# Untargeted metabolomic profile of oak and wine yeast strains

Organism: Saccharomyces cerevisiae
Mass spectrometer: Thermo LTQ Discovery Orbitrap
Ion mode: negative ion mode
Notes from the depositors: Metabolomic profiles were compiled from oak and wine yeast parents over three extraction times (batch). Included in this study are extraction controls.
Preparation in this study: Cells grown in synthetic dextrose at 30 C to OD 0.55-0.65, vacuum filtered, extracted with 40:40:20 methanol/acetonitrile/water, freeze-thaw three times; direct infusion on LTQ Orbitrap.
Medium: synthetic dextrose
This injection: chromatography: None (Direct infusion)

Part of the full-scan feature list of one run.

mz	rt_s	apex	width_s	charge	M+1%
656.835	3	3.3e5	3	-	-
656.871	3	1.9e5	2	-	-
656.810	3	1.8e5	3	-	-
72.985	3	3.7e4	5	-	-
656.468	4	4.2e5	3	-	-
656.223	4	3.4e5	5	-	-
656.183	4	3.2e5	5	-	-
164.068	4	6.9e4	4	-	-
164.056	5	6.6e4	6	-	-
656.045	5	1.2e5	2	-	-
164.097	5	9.3e4	8	-	-
171.139	5	3.5e4	8	-	-
326.579	6	1.2e5	3	-	-
679.520	6	5.3e4	5	-	-
222.106	6	3.7e4	3	-	-
656.558	6	4.1e5	5	-	-
311.168	6	2.5e5	6	1	21
297.153	6	1.4e5	6	-	-
677.497	6	1.2e5	8	1	53
388.155	6	1.1e5	5	-	-
421.226	6	7.0e4	5	-	-
655.952	7	1.1e5	3	-	-
451.329	7	6.2e4	10	-	-
514.325	7	3.7e4	5	-	-
143.108	7	3.4e4	4	-	-
656.484	7	3.5e5	2	-	-
227.202	8	1.8e6	8	1	14
656.635	8	4.4e5	2	-	-
325.184	8	2.3e5	7	1	21
265.148	8	9.1e4	6	-	-
164.156	8	8.4e4	6	-	-
656.947	8	8.0e4	4	-	-
298.943	8	5.9e4	6	-	-
656.820	8	8.4e4	5	-	-
281.248	8	7.1e4	9	-	-
339.200	8	5.0e4	8	-	-
195.701	8	4.1e4	5	-	-
72.901	8	3.8e4	5	-	-
655.988	9	2.4e5	5	-	-
256.236	9	1.6e5	9	-	-
164.026	9	7.2e4	5	-	-
163.996	9	6.1e4	3	-	-
164.009	9	5.2e4	6	-	-
72.896	9	3.1e4	2	-	-
326.609	9	2.0e5	5	-	-
72.952	9	7.4e4	11	-	-
164.132	9	6.1e4	3	-	-
656.515	10	4.6e5	6	-	-
656.544	10	2.8e5	3	-	-
164.123	10	1.5e5	4	-	-
656.902	10	6.5e4	5	-	-
164.189	10	6.2e4	7	-	-
657.021	10	5.9e4	6	-	-
72.956	10	3.8e4	4	-	-
283.264	10	9.6e5	9	1	23
255.233	10	9.1e5	9	-	-
656.437	10	4.4e5	6	-	-
326.594	10	2.2e5	5	-	-
656.664	10	2.2e5	3	-	-
164.105	10	1.3e5	7	-	-
326.568	10	5.9e4	5	-	-
656.468	11	4.8e5	8	-	-
656.365	11	3.6e5	5	3	97
656.585	11	2.3e5	3	-	-
164.206	11	3.7e4	5	-	-
656.748	11	3.0e5	3	-	-
164.174	11	8.8e4	4	-	-
72.971	11	5.3e4	10	-	-
164.194	11	5.0e4	3	-	-
164.101	12	9.3e4	7	-	-
195.688	12	5.0e4	4	-	-
72.883	12	4.3e4	17	-	-
81.648	12	3.0e4	11	-	-
93.035	12	2.9e4	6	-	-
656.879	12	8.1e4	3	-	-
655.854	12	7.2e4	8	-	-
655.699	12	8.4e4	2	-	-
164.066	12	6.9e4	10	-	-
72.887	12	5.0e4	3	-	-
195.696	12	5.0e4	4	-	-
164.003	12	4.4e4	3	-	-
72.867	12	2.8e4	2	-	-
72.876	12	2.4e4	2	-	-
656.030	13	4.3e5	3	-	-
656.254	13	4.0e5	5	-	-
655.956	13	2.0e5	3	-	-
656.057	13	2.0e5	6	-	-
72.908	13	7.4e4	3	-	-
163.973	13	6.0e4	2	-	-
72.889	13	5.2e4	3	-	-
99.043	13	3.6e4	7	-	-
72.873	13	3.3e4	3	-	-
72.878	13	2.9e4	3	-	-
72.871	13	2.8e4	3	-	-
656.175	13	3.6e5	5	-	-
656.213	13	2.9e5	2	-	-
164.024	13	9.6e4	4	-	-
164.053	13	8.7e4	13	-	-
164.016	13	8.1e4	3	-	-
72.892	13	6.8e4	3	-	-
164.030	13	6.6e4	7	-	-
655.750	13	6.4e4	10	-	-
139.007	13	5.8e4	7	-	-
164.005	13	5.6e4	7	-	-
656.269	14	3.7e5	6	3	156
164.040	14	1.0e5	5	-	-
164.058	14	9.4e4	7	-	-
485.859	14	4.6e4	4	-	-
72.896	14	3.9e4	2	-	-
165.015	14	3.9e4	6	-	-
785.821	14	4.6e4	9	-	-
326.571	14	4.5e4	4	-	-
59.050	15	1.5e5	6	-	-
164.160	15	1.0e5	4	-	-
326.626	15	6.6e4	14	-	-
72.973	15	2.7e4	4	-	-
72.946	15	6.9e4	4	-	-
164.146	15	5.8e4	5	-	-
656.520	16	2.5e5	3	-	-
699.638	16	4.1e4	4	-	-
143.108	16	3.0e4	3	-	-
656.009	16	4.0e5	3	-	-
655.972	16	2.9e5	4	-	-
655.785	16	2.4e5	1	-	-
655.877	16	2.0e5	3	-	-
655.846	16	1.6e5	1	-	-
163.963	16	7.9e4	5	-	-
72.896	16	7.9e4	3	-	-
419.508	16	3.6e4	4	-	-
395.247	16	2.9e4	6	-	-
656.797	17	2.7e5	2	-	-
164.209	17	5.5e4	5	-	-
164.198	17	5.3e4	3	-	-
164.181	17	5.1e4	3	-	-
321.187	17	3.9e4	5	-	-
72.989	17	3.3e4	3	-	-
164.185	17	3.1e4	4	-	-
89.025	17	3.0e4	5	-	-
164.110	17	1.0e5	3	-	-
72.934	17	9.7e4	5	-	-
326.582	17	6.3e4	2	-	-
164.096	18	1.2e5	6	-	-
164.119	18	8.3e4	9	-	-
656.350	18	4.1e5	5	-	-
656.553	18	2.8e5	6	-	-
164.122	18	9.1e4	8	-	-
326.600	19	2.0e5	5	-	-
164.077	19	8.8e4	7	-	-
164.074	19	1.1e5	15	-	-
164.015	19	7.6e4	2	-	-
164.049	19	6.8e4	3	-	-
196.408	19	2.4e4	3	-	-
656.095	20	2.6e5	6	-	-
164.034	20	1.0e5	3	-	-
72.901	20	6.2e4	16	-	-
163.982	20	5.7e4	7	-	-
72.902	20	5.5e4	2	-	-
655.689	20	5.3e4	5	-	-
72.897	20	5.3e4	5	-	-
72.892	20	4.9e4	7	-	-
196.457	20	4.3e4	12	-	-
72.890	20	3.9e4	5	-	-
656.639	20	1.6e5	3	-	-
164.132	20	6.4e4	3	-	-
72.895	20	5.5e4	5	-	-
657.115	20	3.5e4	4	-	-
656.138	21	4.6e5	5	-	-
655.984	21	2.6e5	3	-	-
655.808	21	1.7e5	3	-	-
163.999	21	9.0e4	5	-	-
72.911	21	6.8e4	12	-	-
163.977	21	6.3e4	2	-	-
163.993	21	6.2e4	5	-	-
72.888	21	5.6e4	13	-	-
163.968	21	5.4e4	4	-	-
72.884	21	5.2e4	12	-	-
163.989	21	4.7e4	7	-	-
72.890	21	4.2e4	8	-	-
72.874	21	3.5e4	4	-	-
72.877	21	3.5e4	6	-	-
656.781	21	9.9e4	5	-	-
655.715	21	7.0e4	5	-	-
679.494	21	5.3e4	7	-	-
164.001	21	5.1e4	5	-	-
164.044	22	8.5e4	16	-	-
143.108	22	6.4e4	5	-	-
72.909	22	6.0e4	11	-	-
72.964	22	3.7e4	2	-	-
656.489	22	3.4e5	2	-	-
326.605	22	2.2e5	3	-	-
164.085	22	9.4e4	3	-	-
656.936	22	7.3e4	4	-	-
656.765	23	2.7e5	4	-	-
656.745	23	2.6e5	2	-	-
72.979	23	4.4e4	7	-	-
73.007	23	4.2e4	5	-	-
72.974	23	3.6e4	9	-	-
81.650	23	2.2e4	7	-	-
655.891	23	2.1e5	3	-	-
72.906	23	5.0e4	5	-	-
785.813	23	4.7e4	5	-	-
164.060	24	9.4e4	11	-	-
72.901	24	4.9e4	9	-	-
196.455	24	4.1e4	7	-	-
164.080	24	1.2e5	6	-	-
164.101	24	7.4e4	6	-	-
164.146	24	6.0e4	2	-	-
164.175	24	4.8e4	5	-	-
164.219	24	4.6e4	3	-	-
699.700	24	4.2e4	2	-	-
72.981	24	3.5e4	5	-	-
72.893	24	3.3e4	5	-	-
656.663	25	4.2e5	1	-	-
164.152	25	7.9e4	6	-	-
164.167	25	7.7e4	5	-	-
72.962	25	5.8e4	14	-	-
72.959	25	5.6e4	8	-	-
657.445	25	3.2e4	4	-	-
222.107	25	2.6e4	4	-	-
656.317	25	5.1e5	5	-	-
72.887	25	3.9e4	3	-	-
656.388	26	2.7e5	5	-	-
326.614	26	2.1e5	3	-	-
164.049	26	5.8e4	5	-	-
326.593	27	2.2e5	3	-	-
164.114	27	8.9e4	8	-	-
72.941	27	7.1e4	5	-	-
657.072	27	2.1e5	4	-	-
72.988	27	7.2e4	2	-	-
164.214	27	6.6e4	6	-	-
785.824	27	4.4e4	3	-	-
72.996	27	3.9e4	6	-	-
164.134	27	1.2e5	2	-	-
164.129	27	9.8e4	5	-	-
485.861	27	4.0e4	2	-	-
656.473	28	2.7e5	3	2	50
656.417	28	2.3e5	3	2	64
655.838	28	2.1e5	2	-	-
656.630	28	2.0e5	7	3	68
326.588	28	1.8e5	3	-	-
326.574	28	1.1e5	3	-	-
656.729	28	3.3e5	7	-	-
164.148	28	9.1e4	9	-	-
164.170	28	8.1e4	4	-	-
164.124	28	7.9e4	6	-	-
72.963	28	6.7e4	6	-	-
164.192	28	6.7e4	8	-	-
72.963	28	5.5e4	5	-	-
72.966	28	4.5e4	3	-	-
72.970	28	3.7e4	2	-	-
656.719	29	3.3e5	2	-	-
656.593	29	3.0e5	2	-	-
164.163	29	5.9e4	9	-	-
308.198	29	3.1e4	6	-	-
72.986	29	3.0e4	7	-	-
656.332	29	3.5e5	8	-	-
59.050	29	2.6e5	8	-	-
656.030	30	2.8e5	4	-	-
164.058	30	8.9e4	3	-	-
164.082	30	7.3e4	6	-	-
143.108	30	3.4e4	5	-	-
656.059	30	3.6e5	3	-	-
656.126	30	3.3e5	1	-	-
164.069	30	9.2e4	25	-	-
164.013	30	8.2e4	1	-	-
72.905	30	5.2e4	4	-	-
196.405	30	2.9e4	4	-	-
656.088	31	2.5e5	3	-	-
655.812	31	2.0e5	7	-	-
326.579	31	1.3e5	3	-	-
655.776	31	1.1e5	2	-	-
164.029	31	8.2e4	2	-	-
656.549	31	5.0e5	6	-	-
656.755	32	3.6e5	4	-	-
164.129	32	1.2e5	9	-	-
164.178	32	9.0e4	2	-	-
164.197	32	7.8e4	3	-	-
657.031	32	6.0e4	3	-	-
72.970	32	4.9e4	6	-	-
72.973	32	3.9e4	3	-	-
321.176	32	2.8e4	6	-	-
164.143	32	1.2e5	7	-	-
164.174	32	9.4e4	9	-	-
72.950	32	7.6e4	7	-	-
656.570	33	3.3e5	6	-	-
656.280	33	2.1e5	3	3	177
656.644	33	1.8e5	4	-	-
164.120	33	6.9e4	4	-	-
656.367	33	2.4e5	5	-	-
72.907	33	4.7e4	4	-	-
657.269	33	2.9e4	5	-	-
656.461	34	3.9e5	2	2	105
656.741	34	2.1e5	3	-	-
656.908	34	8.2e4	3	-	-
655.911	34	7.2e4	2	-	-
72.884	34	2.3e4	3	-	-
656.017	34	1.3e5	5	-	-
164.049	34	1.0e5	5	-	-
656.888	35	3.1e5	4	-	-
657.009	35	3.0e5	3	-	-
657.133	35	1.4e5	2	-	-
657.209	35	6.9e4	4	-	-
164.217	35	5.8e4	4	-	-
164.193	35	5.1e4	6	-	-
72.980	35	4.1e4	4	-	-
656.784	35	2.1e5	4	-	-
655.990	35	6.7e4	5	-	-
656.301	36	4.3e5	3	-	-
164.054	36	9.0e4	5	-	-
395.247	36	6.1e4	16	-	-
99.043	36	2.2e4	4	-	-
656.634	36	1.9e5	3	-	-
164.046	36	8.2e4	4	-	-
72.925	36	8.0e4	5	-	-
72.898	36	4.4e4	9	-	-
164.135	37	6.9e4	10	-	-
72.959	37	5.2e4	10	-	-
72.909	37	5.3e4	7	-	-
164.013	37	3.0e4	4	-	-
656.581	38	3.5e5	3	-	-
326.608	38	1.9e5	4	-	-
164.146	38	7.0e4	10	-	-
326.583	38	5.8e4	6	-	-
308.198	38	4.5e4	3	-	-
326.632	38	4.1e4	3	-	-
656.434	38	3.6e5	4	-	-
655.998	38	1.1e5	5	-	-
326.559	38	4.1e4	13	-	-
656.503	39	4.1e5	6	-	-
164.152	39	9.5e4	5	-	-
72.961	39	8.5e4	5	-	-
164.170	39	8.4e4	5	-	-
72.930	39	2.9e4	7	-	-
656.540	39	3.9e5	7	-	-
656.719	39	2.3e5	4	-	-
164.185	39	5.7e4	3	-	-
656.777	40	2.7e5	3	-	-
164.203	40	7.0e4	3	-	-
164.196	40	6.0e4	3	-	-
72.983	40	3.3e4	5	-	-
655.828	40	1.2e5	4	-	-
164.021	40	7.7e4	2	-	-
164.006	40	6.6e4	3	-	-
72.903	40	4.8e4	4	-	-
164.037	41	1.1e5	2	-	-
195.695	41	7.5e4	14	-	-
679.511	41	5.7e4	4	-	-
656.451	42	3.8e5	8	-	-
72.972	42	4.7e4	6	-	-
785.831	42	4.6e4	4	-	-
485.903	42	5.7e4	4	-	-
104.044	42	3.8e4	19	-	-
656.631	43	3.3e5	3	-	-
164.104	43	8.7e4	10	-	-
656.896	43	3.4e5	4	-	-
